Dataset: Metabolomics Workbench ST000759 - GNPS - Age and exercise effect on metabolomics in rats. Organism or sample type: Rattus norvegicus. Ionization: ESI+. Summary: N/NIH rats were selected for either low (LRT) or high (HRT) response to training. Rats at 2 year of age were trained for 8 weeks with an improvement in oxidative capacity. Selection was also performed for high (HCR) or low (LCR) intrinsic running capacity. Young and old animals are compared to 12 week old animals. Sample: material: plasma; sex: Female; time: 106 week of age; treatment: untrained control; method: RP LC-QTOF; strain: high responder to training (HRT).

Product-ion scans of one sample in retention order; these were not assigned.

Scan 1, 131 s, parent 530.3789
530.3798=100, 471.3040=32, 427.2817=1, 399.3063=1, 347.3148=5, 341.3051=14, 291.2850=1, 285.2809=1, 274.2754=1, 131.0079=1, 104.1085=1, 86.0966=1

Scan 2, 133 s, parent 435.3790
435.3775=100, 433.8754=1, 417.3443=2, 417.1483=2, 379.1171=12, 379.0875=7, 377.2055=10, 375.2411=2, 352.2025=4, 351.2016=3, 279.2217=5, 231.1114=2, 229.0073=14, 228.9856=1, 183.0395=9, 165.0388=1, 147.0165=2, 117.0088=2, 102.1248=5, 83.0465=1, 59.0615=21, 55.0598=1

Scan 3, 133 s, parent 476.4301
476.4285=19, 416.2993=2, 416.2757=5, 416.2406=4, 356.2519=9, 356.2205=29, 355.2802=1, 355.2157=13, 314.2095=2, 313.2679=1, 313.2111=2, 296.1984=100, 295.2465=1, 295.1934=48, 100.1129=4

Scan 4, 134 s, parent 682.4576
682.4545=76, 664.2633=3, 661.2389=2, 661.2115=3, 635.1862=3, 622.3384=57, 622.2712=2, 605.1947=10, 562.3159=11, 554.3344=100, 546.3527=23, 524.7927=2, 506.2975=6, 503.2498=3, 487.2787=10, 459.2173=3, 350.3284=3, 341.3031=4, 333.3008=2, 262.0812=4, 203.0081=4, 104.1064=8

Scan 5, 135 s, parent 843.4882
818.5490=6, 783.3864=18, 783.3547=6, 727.3374=4, 715.4370=4, 587.2802=4, 564.3365=6, 563.3194=16, 562.3306=11, 555.2856=4, 555.2714=19, 553.2352=4, 548.3642=8, 547.3559=34, 546.3511=41, 510.7566=5, 503.2500=4, 488.2820=4, 487.2837=4, 487.2724=10, 355.2825=100, 104.1064=7

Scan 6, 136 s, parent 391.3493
391.3525=13, 331.1489=2, 279.1577=8, 261.1540=2, 167.0335=12, 149.0231=100, 121.0288=3, 113.1316=3, 71.0879=2, 59.0630=6, 57.0731=2

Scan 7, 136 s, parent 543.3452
543.3444=100, 541.6140=1, 513.8089=5, 506.3611=11, 506.2913=2, 504.8028=1, 503.2458=1, 484.2560=1, 459.2192=3, 447.2221=2, 373.1926=1, 341.3063=3, 323.2298=1, 316.9505=1, 242.9170=1, 240.1001=2, 236.9819=1, 184.0739=1, 162.9473=2, 104.1078=6, 86.0984=1

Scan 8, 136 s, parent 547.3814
545.6152=1, 488.2842=100, 487.2810=17, 444.2574=2, 342.3088=9, 341.3062=2, 146.9820=6, 105.1110=2, 104.1082=9, 86.0974=1

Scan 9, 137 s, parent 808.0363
808.0341=28, 546.3529=100, 487.2795=23, 104.1079=2

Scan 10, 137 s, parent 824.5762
824.5711=100, 720.3098=4, 696.4727=2, 617.1868=2, 568.3392=1, 568.3248=4, 562.3357=1, 562.3152=1, 555.3309=1, 554.8330=1, 554.3295=1, 547.3350=1, 546.3519=57, 530.3804=1, 524.3813=2, 487.2785=16, 465.2333=14, 184.0774=1, 104.1057=2

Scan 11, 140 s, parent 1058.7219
1058.7220=100, 1047.7385=33, 797.0386=1, 546.3558=4, 538.3889=1, 524.3718=8, 506.3604=1, 487.2797=1

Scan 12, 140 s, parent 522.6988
506.3531=19, 504.3628=7, 504.3439=28, 459.2121=10, 339.2939=6, 192.9614=7, 184.0749=100, 166.0630=6, 136.9322=17, 125.0019=10, 104.1069=28, 88.1107=6

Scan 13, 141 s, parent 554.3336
554.3335=44, 546.3520=21, 537.1946=100, 536.3822=2, 536.3387=2, 503.2547=2, 496.3381=11, 494.1977=2, 494.1680=3, 487.2810=9, 481.1621=2, 481.1380=8, 433.1513=28, 384.1844=3, 377.0930=68, 371.1025=3, 321.0304=29, 203.0146=1, 184.0666=2, 175.0157=2, 147.0204=8, 104.1067=5

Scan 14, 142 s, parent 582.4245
582.4244=13, 524.3711=100, 506.3608=8, 184.0733=12, 104.1077=3

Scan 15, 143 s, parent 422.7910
422.7923=100, 379.2529=2, 323.2254=39, 321.2199=6, 296.0558=6, 280.7771=2, 243.1262=3, 240.1007=11, 236.9826=2, 222.0156=2, 208.0062=2, 192.9564=12, 184.0729=26, 166.0638=2, 162.9485=7, 136.9318=3, 124.9996=3, 118.9208=2, 112.9919=7, 112.9853=2, 104.1063=5, 86.0991=2

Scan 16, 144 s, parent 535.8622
535.8568=100, 526.8547=5, 525.3732=46, 524.3731=53, 507.3611=8, 506.3620=19, 491.3263=4, 490.3250=4, 490.3063=4, 488.2839=13, 487.2785=24, 447.2818=1, 431.2453=3, 365.7015=1, 356.7051=2, 342.3082=3, 341.3025=5, 331.0397=2, 195.0566=1, 184.0714=13, 125.0004=2, 104.1076=11

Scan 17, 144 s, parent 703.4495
703.4461=77, 659.4116=3, 643.3186=7, 578.2950=3, 577.3195=2, 577.2904=3, 562.8289=2, 562.3224=100, 561.8270=11, 561.8058=4, 546.3546=3, 524.3735=13, 522.2720=2, 510.7701=7, 487.2671=3, 420.1920=2, 419.6879=3, 392.1644=2, 262.0811=5, 203.0096=2, 184.0714=5, 104.1072=3

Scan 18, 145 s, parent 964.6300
964.6397=70, 875.5714=2, 844.6063=1, 844.5737=4, 824.0308=2, 823.5046=100, 757.3087=2, 682.2832=5, 665.3277=2, 622.3301=2, 562.3168=2, 554.3427=2, 547.3600=4, 546.3520=57, 530.4028=1, 524.3759=2, 487.2805=10, 483.3368=6, 482.3252=7, 482.3108=3, 341.3068=3, 104.1087=1

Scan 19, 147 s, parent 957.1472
957.1445=100, 937.5280=3, 901.4569=3, 860.6082=1, 816.5414=1, 816.5090=1, 816.0177=26, 815.5173=1, 786.4907=2, 674.2435=1, 664.2899=1, 617.1785=4, 616.1885=2, 562.3397=1, 562.3108=1, 547.3530=3, 546.3517=41, 487.2791=9, 104.1072=6

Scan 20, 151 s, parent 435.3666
435.3626=100, 418.3277=3, 417.3336=3, 400.1915=6, 379.0959=7, 375.2367=34, 352.2025=6, 352.1790=7, 352.1588=3, 334.1940=3, 309.1899=3, 239.1510=82, 228.9950=5, 195.1230=4, 183.0434=2, 177.1110=4, 165.0280=3, 147.0231=2, 133.0863=16, 127.0842=4, 89.0613=13, 88.1148=6

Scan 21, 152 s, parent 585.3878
585.3910=100, 568.3668=2, 525.2103=2, 512.2930=1, 221.1801=25, 220.1770=60, 219.1738=52, 205.1508=1, 204.1463=2, 203.1433=2, 164.1139=1, 163.1091=1

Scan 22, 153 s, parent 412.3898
412.3905=100, 395.3916=11, 395.3092=14, 395.2762=6, 395.2569=9, 352.3369=6, 352.3117=9, 325.2925=5, 256.2400=6, 134.0660=5, 123.1109=2, 117.0943=2, 100.1139=40, 88.1121=14, 59.0621=47

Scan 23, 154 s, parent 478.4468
478.4482=100, 461.3549=3, 436.1712=1, 418.1877=6, 401.2328=2, 355.2239=1, 88.1130=76

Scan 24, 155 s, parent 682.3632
682.3633=100, 637.3063=23, 581.2429=12, 525.1810=3, 393.0890=1

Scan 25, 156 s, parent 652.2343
637.3320=2, 637.2982=2, 635.3927=5, 635.3563=2, 635.2923=100, 592.1146=3, 579.2241=13, 309.2710=2, 184.0720=17

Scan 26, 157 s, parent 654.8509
638.3108=49, 637.3056=100, 582.2477=14, 581.2438=51, 526.1837=3, 525.1813=15, 469.1176=3, 393.0870=4, 337.0247=4

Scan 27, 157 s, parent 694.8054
694.8033=75, 686.2889=29, 679.2112=2, 677.4073=4, 658.2549=2, 656.2791=29, 654.3405=7, 637.3032=100, 630.2308=2, 628.2429=2, 581.2423=40, 579.5374=65, 525.1976=3, 525.1747=2, 413.2598=1, 393.0890=4, 59.0711=2, 59.0630=12

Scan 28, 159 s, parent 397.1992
397.2016=100, 338.1939=3, 337.3081=11, 315.2207=8, 309.2052=2, 263.1263=16, 207.1074=4, 171.1162=3, 135.0824=5, 133.1000=1, 133.0617=4, 129.0514=2, 119.0852=47, 111.0412=2, 107.0859=2, 91.0575=1, 89.1138=2, 88.1179=1, 83.0495=4

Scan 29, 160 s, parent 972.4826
972.4814=25, 654.3318=30, 638.3093=2, 637.3044=100, 581.2427=16, 525.1770=2

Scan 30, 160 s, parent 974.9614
974.9567=77, 966.4427=4, 659.2878=73, 657.3395=1, 655.3289=2, 654.3320=19, 641.3143=2, 640.3141=5, 639.3149=6, 638.3068=10, 637.3040=100, 583.2421=1, 582.2458=1, 581.2417=14, 525.1771=2

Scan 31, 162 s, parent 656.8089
656.8105=25, 654.3347=8, 648.2994=3, 640.3187=4, 639.3124=100, 638.3091=3, 637.3036=70, 584.2392=1, 583.2482=34, 582.2465=10, 581.2444=20, 527.1860=8, 526.1848=3, 525.1804=6, 471.1225=2, 469.1191=1, 395.0943=1, 394.0830=2, 393.0865=1, 338.0291=2, 337.0273=2

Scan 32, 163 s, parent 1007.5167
947.5239=19, 947.4713=16, 725.4046=5, 724.4434=4, 724.4224=12, 724.3959=11, 677.2700=5, 659.2920=11, 654.3349=5, 654.3254=7, 638.3180=4, 637.3102=30, 637.2747=7, 581.2349=11, 477.3005=5, 371.3058=25, 371.2732=3, 371.2323=3, 370.3004=85, 369.2965=100, 354.3392=3, 88.1108=3

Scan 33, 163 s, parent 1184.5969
1184.6031=63, 654.3328=9, 637.3046=24, 581.2422=2, 548.3004=8, 531.2744=100, 411.1795=3, 397.2014=5, 307.1174=2, 263.1271=1, 119.0851=3

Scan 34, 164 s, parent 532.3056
530.5851=2, 473.3007=3, 412.1849=15, 411.1820=6, 398.2056=19, 397.2007=8, 308.1212=6, 307.1184=6, 264.1317=11, 263.1282=12, 261.1132=2, 244.1059=2, 243.1024=3, 238.1680=2, 236.1518=4, 235.1481=3, 135.0805=3, 134.0680=7, 133.0648=19, 120.0888=40, 119.0858=100, 117.0700=2

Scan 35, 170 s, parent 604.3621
604.3588=100, 586.3321=1, 546.3769=1, 546.3485=5, 544.1634=2, 531.2734=13, 517.2933=1, 487.2851=3, 441.3222=2, 411.1887=2, 397.2053=3, 263.1366=1, 119.0853=4, 88.1134=2, 74.0977=15, 73.0770=1

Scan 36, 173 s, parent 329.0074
329.0059=84, 294.2154=2, 284.2898=7, 270.1393=2, 269.1948=4, 253.0001=44, 251.0028=23, 181.0478=5, 176.9908=27, 174.9928=40, 159.1248=5, 102.1264=5, 98.9846=100, 80.9786=1, 59.0613=2

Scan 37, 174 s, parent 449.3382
449.3370=100, 431.3562=3, 391.2335=1, 389.2428=1, 366.2146=4, 366.1667=2, 310.1635=1, 307.1333=1, 100.1124=1, 88.1110=2, 59.0838=4, 59.0630=37

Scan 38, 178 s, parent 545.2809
545.2807=51, 485.2212=1, 485.1741=1, 435.1702=100, 397.1982=2, 379.1061=14, 361.1022=1, 229.0023=37, 184.0718=1, 183.0421=16, 165.0309=4, 144.9471=1

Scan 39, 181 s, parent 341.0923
341.0910=100, 323.2245=22, 281.1420=3, 280.9539=1, 247.0632=3, 247.0461=3, 240.1385=4, 229.0417=6, 221.0039=1, 209.0760=5, 182.0635=1, 167.0833=4, 165.0774=2, 165.0672=6, 153.0671=5, 152.0632=16, 127.0889=4, 102.0951=2, 91.0519=2, 88.1130=5, 85.0661=6, 59.0648=10

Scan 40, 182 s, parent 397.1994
397.2051=100, 379.1895=3, 314.1474=4, 263.1294=24, 256.9573=8, 216.9551=2, 207.1031=4, 199.1138=4, 181.1097=4, 173.0424=3, 169.0644=3, 167.0837=4, 135.0789=3, 133.0973=2, 133.0628=4, 119.0859=73, 111.0410=6, 107.0829=1, 91.0519=1, 88.1107=4, 85.0420=2, 83.0539=1

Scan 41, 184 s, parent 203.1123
161.0935=10, 161.0622=3, 143.0551=100, 126.0524=2, 102.0942=17, 101.0083=64, 82.9977=47

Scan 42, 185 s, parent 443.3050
383.2484=20, 341.2378=2, 323.2257=100, 309.2103=13

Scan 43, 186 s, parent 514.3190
514.3180=100, 497.3838=13, 497.3240=9, 454.3211=8, 454.2850=4, 454.2385=21, 403.0331=2, 380.1949=4, 329.2092=11, 327.1887=4, 323.2206=9, 313.2814=5, 303.2553=5, 207.2081=6, 171.0296=4, 153.0960=7, 153.0883=2, 135.0794=1, 119.0832=6, 100.1126=7, 81.0687=1, 55.0588=1

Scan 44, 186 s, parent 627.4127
627.4179=100, 571.2309=2, 571.2056=1, 567.3591=2, 567.3362=1, 283.1316=3, 283.1149=1, 219.1740=79, 212.1458=2, 203.1405=5, 97.0810=1, 59.0631=3

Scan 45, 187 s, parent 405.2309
405.2293=100, 347.2221=1, 345.3127=2, 345.2983=3, 345.2313=3, 345.2136=3, 345.1874=1, 342.3362=5, 327.2927=4, 323.2278=1, 322.2148=2, 253.2567=4, 233.0729=1, 133.0826=1, 83.0829=2, 59.0694=2

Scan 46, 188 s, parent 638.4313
638.4259=100, 621.3309=2, 621.3038=7, 621.2725=2, 620.2983=8, 603.1671=1, 593.3597=10, 582.2490=28, 581.2593=2, 581.2288=2, 578.4503=3, 578.2144=4, 553.2568=9, 526.1780=5, 475.2995=8, 419.2299=2, 363.1750=7, 297.1278=2, 294.2066=3, 294.1610=3, 184.0811=2, 59.0622=14

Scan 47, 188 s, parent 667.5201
667.5197=100, 649.5002=1, 625.4977=1, 607.5002=34, 383.2486=4, 367.2813=1, 341.2371=1, 323.2269=36, 322.2367=1, 309.2105=20

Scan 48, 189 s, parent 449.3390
449.3365=100, 407.2462=2, 405.2647=1, 393.0662=2, 389.2588=46, 367.2820=99, 361.1007=2, 356.0692=2, 329.2370=1, 315.2354=2, 315.2156=3, 289.1863=1, 243.0181=11, 137.0213=1, 123.0745=1, 117.0096=3, 104.9915=8, 88.1103=1, 59.0619=54

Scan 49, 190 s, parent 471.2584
471.2562=100, 454.3052=4, 436.2915=17, 413.2668=2, 411.2775=1, 328.2924=16, 327.2924=3, 323.2203=2, 271.2605=1

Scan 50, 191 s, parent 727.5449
727.5429=9, 667.5173=100, 607.4966=21, 443.2677=18, 383.2497=9, 323.2257=14, 309.2091=13

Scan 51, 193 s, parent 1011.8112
1011.8112=100, 951.7866=2, 951.7134=5, 727.5405=11, 727.4572=2, 667.5174=79, 653.5041=2, 635.4907=2, 401.2541=1, 383.2493=2, 309.2112=4

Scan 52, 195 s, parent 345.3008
345.2968=50, 328.0811=85, 328.0112=27, 327.2903=100, 327.0724=4, 271.2629=7, 262.9802=23, 253.2505=18, 252.0081=8, 241.0690=6, 225.0571=5, 225.0067=6, 222.8857=5, 199.0264=6, 181.0142=19, 153.0638=6, 109.1034=5, 104.9912=4, 98.9844=11, 88.1143=4, 59.0627=5, 57.0712=7

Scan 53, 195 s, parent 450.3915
450.3936=100, 433.3655=2, 433.2723=3, 432.3814=4, 432.2912=4, 415.3405=8, 394.0737=5, 391.2910=4, 391.2746=4, 390.2534=9, 368.2825=3, 363.2206=3, 341.3074=3, 184.0935=8, 167.0704=14, 149.0225=5, 113.0579=4, 88.1129=10, 84.0830=2, 60.0821=4, 60.0649=6, 59.0628=44

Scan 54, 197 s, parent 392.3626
392.3594=3, 280.1638=7, 279.1589=3, 271.9412=2, 262.1532=2, 261.1495=1, 168.0374=6, 167.0334=14, 150.0265=48, 149.0232=100, 121.0279=2, 113.1329=2, 71.0874=3, 59.0642=2, 57.0722=2

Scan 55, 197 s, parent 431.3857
431.3862=100, 416.2578=7, 388.2099=2, 386.2310=4, 373.1827=6, 335.1812=6, 271.1998=9, 244.2558=13, 244.1861=14, 228.1994=12, 225.0081=5, 223.0500=7, 198.1855=3, 181.1612=10, 173.1316=2, 163.1517=4, 161.0341=31, 149.0359=6, 147.1183=6, 131.0834=4, 121.1025=3, 88.1139=3

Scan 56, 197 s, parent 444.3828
444.3799=100, 427.3093=8, 399.2511=3, 384.2655=1, 384.2448=1, 324.2272=10, 323.2262=3, 315.2473=2, 315.1833=6, 311.2953=1, 310.2130=2, 199.1654=1, 185.1180=3, 102.1257=2, 88.1145=1, 59.0617=50

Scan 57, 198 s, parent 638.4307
638.4272=100, 582.2786=15, 582.2371=2, 581.2556=3, 578.1841=2, 526.2386=1, 526.2115=2, 526.1790=1, 393.0895=2, 354.1939=7, 353.1877=4, 165.0328=2, 59.0625=17

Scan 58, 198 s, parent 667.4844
650.3427=100, 649.3137=15, 607.5192=29, 607.3279=14, 607.2566=22, 563.2780=42, 563.2394=28, 547.1964=28, 443.2497=12, 413.2644=18, 104.1053=15, 88.1133=58, 88.0750=35

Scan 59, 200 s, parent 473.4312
473.4309=17, 415.2791=1, 414.2696=2, 413.2657=100, 353.2334=6, 301.1383=4, 189.0159=1, 171.0014=1, 102.1287=1, 88.1130=18, 59.0634=7

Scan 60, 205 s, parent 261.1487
244.1141=12, 226.1830=9, 219.0510=24, 201.1154=8, 201.0978=12, 201.0574=16, 201.0198=11, 200.0544=27, 178.0557=20, 160.0392=22, 159.9946=7, 159.9705=10, 159.0370=19, 158.9946=8, 141.0374=27, 141.0016=30, 139.9973=20, 123.0823=8, 99.9765=17, 98.9743=100, 88.1145=8, 54.9902=11
